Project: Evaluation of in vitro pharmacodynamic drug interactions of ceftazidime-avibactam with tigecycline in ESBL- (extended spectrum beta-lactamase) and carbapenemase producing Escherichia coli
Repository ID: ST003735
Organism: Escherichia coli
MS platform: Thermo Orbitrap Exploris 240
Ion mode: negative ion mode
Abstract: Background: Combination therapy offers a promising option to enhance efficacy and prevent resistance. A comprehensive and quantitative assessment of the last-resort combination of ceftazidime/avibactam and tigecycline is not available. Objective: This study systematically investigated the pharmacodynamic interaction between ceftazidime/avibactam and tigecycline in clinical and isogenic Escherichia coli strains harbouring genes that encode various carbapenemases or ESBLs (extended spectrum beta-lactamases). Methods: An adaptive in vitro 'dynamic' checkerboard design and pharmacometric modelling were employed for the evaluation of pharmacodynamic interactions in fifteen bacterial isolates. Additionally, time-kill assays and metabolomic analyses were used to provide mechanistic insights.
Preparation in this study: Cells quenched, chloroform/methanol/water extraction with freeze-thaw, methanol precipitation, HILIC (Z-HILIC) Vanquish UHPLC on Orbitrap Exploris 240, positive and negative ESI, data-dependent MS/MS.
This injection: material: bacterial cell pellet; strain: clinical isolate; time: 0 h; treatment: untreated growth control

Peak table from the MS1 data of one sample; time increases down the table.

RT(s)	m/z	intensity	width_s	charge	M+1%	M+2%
120	61.0181	2.2e6	3	-	-	-
120	167.8369	7.0e5	6	-	-	-
120	171.0679	9.0e4	4	-	-	-
121	185.1185	7.2e4	9	-	-	-
121	61.0182	2.0e6	2	-	-	-
121	254.2208	2.0e5	274	-	-	-
121	208.9348	1.9e5	58	-	-	-
122	289.1230	7.2e4	5	-	-	-
124	65.0146	3.3e5	4	-	-	-
124	170.8334	1.0e5	52	-	-	-
124	287.1250	7.8e4	14	-	-	-
124	293.0548	7.7e4	6	-	-	-
124	194.8558	9.4e4	24	-	-	-
124	320.0737	8.6e4	5	-	-	-
125	136.8634	3.2e5	18	-	-	-
126	180.9237	2.2e5	30	-	-	-
126	232.9248	1.0e5	60	-	-	-
127	61.0183	2.2e6	3	-	-	-
128	106.0412	1.6e6	3	-	-	-
128	124.9915	1.2e6	2	-	-	-
128	417.1998	4.6e5	8	-	-	-
129	61.0181	2.2e6	6	-	-	-
129	141.0171	1.3e6	4	-	-	-
129	390.1809	4.7e5	8	1	18	30
129	354.2041	4.5e5	8	1	16	-
129	124.9915	2.2e6	3	1	2	5
129	480.2026	2.9e5	4	1	21	-
129	466.1869	2.7e5	4	1	17	-
129	271.1301	1.2e5	7	1	17	-
129	209.9692	1.2e5	5	-	-	-
129	96.9602	7.1e4	4	-	-	-
130	61.0181	2.1e6	4	-	-	-
130	418.2033	8.6e4	9	-	-	-
131	106.0412	9.9e5	3	-	-	-
131	203.9397	7.9e4	7	-	-	-
132	165.0228	1.0e5	5	-	-	-
133	126.9530	9.4e5	3	-	-	-
133	249.0882	7.4e4	5	-	-	-
133	61.0181	2.2e6	2	-	-	-
133	155.0464	7.2e4	5	-	-	-
134	128.9489	8.1e4	4	-	-	-
134	167.8369	5.2e5	3	-	-	-
135	115.0402	7.5e5	6	1	6	-
135	60.0176	1.1e5	4	-	-	-
136	141.0171	1.3e6	4	-	-	-
136	136.8633	2.6e5	3	-	-	-
136	61.0181	2.1e6	4	-	-	-
136	73.0295	1.0e6	4	-	-	-
137	167.8369	4.7e5	4	-	-	-
137	111.0201	3.6e5	24	-	-	-
138	61.0183	2.1e6	2	-	-	-
138	65.0146	3.2e5	11	-	-	-
138	107.0364	1.0e5	3	-	-	-
139	106.0412	1.4e6	2	1	5	-
139	197.0430	3.8e5	7	-	-	-
139	231.9458	2.7e5	9	-	-	-
139	136.8633	2.5e5	4	-	-	-
139	233.9437	1.5e5	8	-	-	-
139	109.0408	1.3e5	3	-	-	-
139	145.0521	8.1e4	3	-	-	-
140	170.0241	1.1e5	8	-	-	-
141	135.0314	4.8e5	9	-	-	-
141	167.8368	4.7e5	4	-	-	-
141	61.0181	2.2e6	3	-	-	-
141	233.1046	1.3e5	8	-	-	-
142	136.8632	2.6e5	2	-	-	-
143	73.0295	1.0e6	7	-	-	-
143	243.1715	1.1e5	11	-	-	-
143	131.0715	3.4e5	17	-	-	-
144	135.0313	5.7e5	3	-	-	-
144	136.8633	2.6e5	4	-	-	-
144	435.1559	1.6e5	6	1	20	-
144	408.1371	1.3e5	8	1	16	41
144	82.9542	3.1e5	3	-	-	-
144	372.1604	2.0e5	7	1	20	-
144	60.0173	1.0e5	3	-	-	-
145	302.0663	2.3e6	8	1	10	28
145	106.0411	1.2e6	3	-	-	-
145	266.0895	5.8e5	8	1	10	-
145	65.0146	3.2e5	7	-	-	-
146	326.1108	1.7e6	8	1	13	1
146	329.0854	9.2e5	8	1	11	-
146	312.0951	2.3e5	8	1	15	-
146	309.1704	8.0e4	11	1	20	-
146	61.0181	2.2e6	6	-	-	-
146	73.0295	1.0e6	8	-	-	-
147	82.9542	6.0e5	4	-	-	-
147	84.9512	1.9e5	4	-	-	-
149	61.0181	2.2e6	6	-	-	-
150	136.8633	2.5e5	4	-	-	-
151	141.0171	1.4e6	16	-	-	-
151	410.1495	1.2e5	7	1	21	31
151	156.9910	3.4e5	54	-	-	-
151	374.1727	2.3e5	7	1	18	-
151	437.1683	1.5e5	8	1	24	-
152	167.8369	5.7e5	9	-	-	-
152	133.9919	3.7e5	7	1	4	5
153	61.0181	2.1e6	7	-	-	-
153	171.0680	7.8e4	3	-	-	-
154	146.9661	6.5e5	35	-	-	-
